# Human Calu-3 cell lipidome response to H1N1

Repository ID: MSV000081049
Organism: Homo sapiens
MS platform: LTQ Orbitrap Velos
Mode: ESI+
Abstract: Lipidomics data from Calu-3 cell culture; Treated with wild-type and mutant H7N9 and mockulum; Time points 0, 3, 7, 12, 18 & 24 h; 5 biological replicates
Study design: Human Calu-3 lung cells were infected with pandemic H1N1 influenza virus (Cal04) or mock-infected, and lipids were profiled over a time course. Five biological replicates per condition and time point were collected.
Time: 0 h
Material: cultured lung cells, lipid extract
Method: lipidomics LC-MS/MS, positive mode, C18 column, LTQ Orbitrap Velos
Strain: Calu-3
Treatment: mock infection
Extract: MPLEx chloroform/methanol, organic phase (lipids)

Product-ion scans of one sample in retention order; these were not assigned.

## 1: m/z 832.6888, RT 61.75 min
m/z            intensidade
184.185        999
293.065        162
416.385        225
464.387        283
494.427        302
504.529        152
524.851        147
565.771        153
577.272        193
588.639        259
621.461        317
649.489        173
691.519        196
707.963        290
772.681        214
773.681        294
788.146        295
789.535        227
796.590        476
814.092        218
814.827        817
815.893        174

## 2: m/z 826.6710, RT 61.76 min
m/z            intensidade
184.017        999
185.079        114
186.062        44
488.306        23
490.502        54
506.180        45
518.094        80
545.121        32
558.383        21
559.333        53
564.470        22
643.722        38
685.745        218
767.526        337
774.804        83
783.036        36
797.146        143
809.105        75
817.599        34
818.372        29

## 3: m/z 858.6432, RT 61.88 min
m/z            intensidade
184.063        371
185.094        23
385.286        185
474.406        999
478.419        33
504.531        20
675.656        24
696.373        24
771.655        48
797.629        35
798.793        94
799.756        69
815.678        31
840.761        189

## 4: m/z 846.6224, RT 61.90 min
m/z            intensidade
120.966        26
125.000        25
146.982        445
164.008        51
184.073        999
185.077        77
186.078        53
281.963        20
492.381        40
641.587        162
663.568        389
683.598        34
705.581        98
787.561        520

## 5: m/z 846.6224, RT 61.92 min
m/z            intensidade
492.453        60
787.643        999
788.725        34
790.511        32
803.735        55

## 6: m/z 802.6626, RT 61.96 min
m/z            intensidade
184.031        999
185.052        222
186.028        71
661.829        28
759.652        47
784.699        50

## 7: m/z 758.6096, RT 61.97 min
m/z            intensidade
184.071        786
391.192        66
465.672        49
477.699        135
502.381        146
503.428        83
534.024        68
573.735        139
613.743        63
617.780        292
635.082        261
653.915        122
656.927        43
657.573        70
698.603        158
699.640        139
715.851        87
726.663        245
740.685        999
741.733        397
746.251        166
756.870        104

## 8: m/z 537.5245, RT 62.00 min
m/z            intensidade
99.070         60
123.141        52
127.129        61
155.184        115
165.126        45
169.096        339
179.146        59
183.119        79
225.203        297
239.216        72
257.312        104
263.170        240
281.230        999
282.189        43
297.274        350
313.278        89
455.118        38
473.451        37
504.229        90
519.523        102
520.247        228

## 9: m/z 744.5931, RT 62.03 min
m/z            intensidade
184.022        999
326.385        33
462.275        29
473.495        27
474.453        30
480.371        27
500.470        22
504.322        60
603.611        101
683.660        41
684.559        307
685.515        146
701.470        30
714.671        47
716.587        24
725.792        87
726.749        191
732.693        24

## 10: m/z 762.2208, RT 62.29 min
m/z            intensidade
149.045        99
151.042        34
184.073        999
185.077        111
221.084        44
223.080        40
281.051        63
282.052        43
283.048        75
299.062        84
300.062        59
301.059        102
302.060        32
343.015        42
355.069        35
357.068        63
359.030        35
361.026        84
417.034        73
418.035        38
419.033        37
431.087        40

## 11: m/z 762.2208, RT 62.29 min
m/z            intensidade
184.039        897
185.008        136
281.044        674
282.027        495
283.047        916
284.076        264
285.058        174
340.964        91
342.054        107
343.064        195
357.096        155
429.192        126
430.159        222
431.126        534
432.117        347
433.183        365
503.148        118
504.172        256
505.154        971
506.195        623
507.167        999
745.094        127

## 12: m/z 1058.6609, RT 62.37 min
m/z            intensidade
303.119        141
330.932        162
390.082        369
426.024        333
626.318        153
673.635        143
690.756        158
696.398        233
798.574        236
805.733        142
811.272        292
872.437        169
935.588        219
945.200        196
971.687        155
999.293        243
1002.861       186
1014.496       257
1020.638       284
1030.943       277
1041.094       999
1042.008       147

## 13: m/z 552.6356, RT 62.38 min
m/z            intensidade
297.284        23
414.226        20
429.479        22
439.369        31
440.472        21
495.378        189
496.368        997
497.319        55
520.277        27
534.460        22
552.639        999

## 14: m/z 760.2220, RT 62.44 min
m/z            intensidade
149.045        250
167.055        66
184.073        999
221.084        150
225.043        103
281.051        205
282.052        75
283.049        94
299.061        319
300.062        91
301.059        141
341.017        79
343.016        76
355.069        128
356.070        65
357.068        105
359.029        165
360.028        82
361.026        121
415.036        108
417.034        154
431.086        76

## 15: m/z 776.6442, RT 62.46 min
m/z            intensidade
183.991        999
185.008        288
185.961        114
512.439        23
758.657        24

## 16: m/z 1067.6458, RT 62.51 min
m/z            intensidade
320.934        50
323.313        51
328.959        53
330.961        163
388.028        49
389.034        48
390.035        357
391.040        44
411.442        56
613.720        41
693.293        131
749.351        177
805.406        52
823.397        60
843.396        164
845.831        45
861.476        93
899.455        626
943.203        43
955.518        622
1011.580       999
1067.647       113

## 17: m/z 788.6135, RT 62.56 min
m/z            intensidade
184.089        999
503.414        122
504.294        32
505.154        45
524.548        49
663.615        44
664.788        71
665.670        20
729.685        56
732.346        292
733.604        50
770.865        315

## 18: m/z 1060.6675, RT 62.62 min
m/z            intensidade
304.960        715
331.016        558
390.043        769
426.138        685
453.980        482
498.313        747
511.500        490
738.183        427
768.593        722
796.936        864
803.440        413
822.999        596
871.784        730
878.663        921
934.313        504
941.750        404
971.138        463
996.994        513
1000.708       855
1001.708       404
1016.951       477
1042.801       999

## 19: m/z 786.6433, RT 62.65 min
m/z            intensidade
183.982        999
391.283        35
392.327        74
393.373        62
394.385        45
448.363        23
503.192        215
589.005        31
603.475        23
645.841        68
727.445        225
731.436        45
740.726        24
751.121        40
754.172        32
768.675        54
769.287        31

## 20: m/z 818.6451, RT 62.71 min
m/z            intensidade
184.005        999
184.954        347
185.899        81
419.250        65
464.701        53
478.179        31
483.952        58
555.738        30
562.798        53
566.248        32
589.382        30
611.594        34
643.218        30
657.652        56
716.668        36
720.563        44
758.617        31
759.562        938
760.782        45
775.749        192
800.585        91
801.201        87

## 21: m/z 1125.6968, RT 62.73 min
m/z            intensidade
301.080        148
331.215        428
551.404        202
763.710        207
789.561        150
810.811        307
860.718        142
955.576        168
985.732        166
991.075        168
993.569        138
1036.990       158
1054.166       351
1066.079       203
1082.891       255
1086.673       182
1089.487       168
1091.718       334
1094.822       219
1097.741       263
1107.853       999
1109.107       197

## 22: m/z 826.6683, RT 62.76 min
m/z            intensidade
183.952        999
185.067        29
186.077        23
646.762        50
685.781        50
767.702        178

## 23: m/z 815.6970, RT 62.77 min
m/z            intensidade
184.017        999
185.075        66
609.194        31
674.706        50
717.730        21
740.666        22
756.597        54
759.548        24
797.799        181
798.788        28

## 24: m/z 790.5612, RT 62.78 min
m/z            intensidade
184.110        429
254.286        66
350.401        999
367.147        75
368.681        48
492.444        72
506.193        76
506.910        97
531.625        30
605.598        425
619.414        126
644.598        185
649.827        217
666.646        271
692.697        299
730.240        106
731.604        367
746.353        103
762.624        210
773.365        231
785.481        132

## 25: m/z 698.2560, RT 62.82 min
m/z            intensidade
147.065        23
149.045        623
167.055        151
207.033        39
209.012        53
221.084        999
225.043        834
227.022        46
239.095        458
281.051        311
285.008        24
295.103        339
299.061        411
311.295        935
312.298        897
313.112        41
313.301        77
355.070        87
359.026        21
369.123        130

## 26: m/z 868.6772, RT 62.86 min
m/z            intensidade
183.991        999
464.550        239
490.469        343
543.394        127
544.451        112
550.312        107
556.179        75
563.727        150
584.490        91
602.534        65
661.614        142
683.703        148
745.776        120
758.523        74
770.781        196
781.696        388
783.737        92
808.700        187
809.740        474
825.599        76
850.048        195
851.068        105

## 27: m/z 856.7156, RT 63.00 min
m/z            intensidade
184.064        105
481.290        47
496.454        97
636.454        21
673.730        49
715.794        189
733.731        78
769.672        50
770.599        29
796.979        25
797.715        72
799.089        21
813.681        999
814.543        26
838.222        47
838.894        47

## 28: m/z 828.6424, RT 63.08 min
m/z            intensidade
125.000        28
184.073        999
185.077        109
186.078        34
687.628        108

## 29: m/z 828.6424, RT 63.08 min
m/z            intensidade
184.024        443
185.113        55
223.924        21
478.505        28
546.382        22
563.268        23
632.653        28
687.688        999
769.551        113
770.626        47
785.645        23
798.787        23
810.960        154
811.862        29

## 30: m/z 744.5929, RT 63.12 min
m/z            intensidade
184.032        999
378.309        32
392.411        21
406.431        30
504.391        66
603.590        427
684.585        152
685.562        47
725.700        38
726.678        74
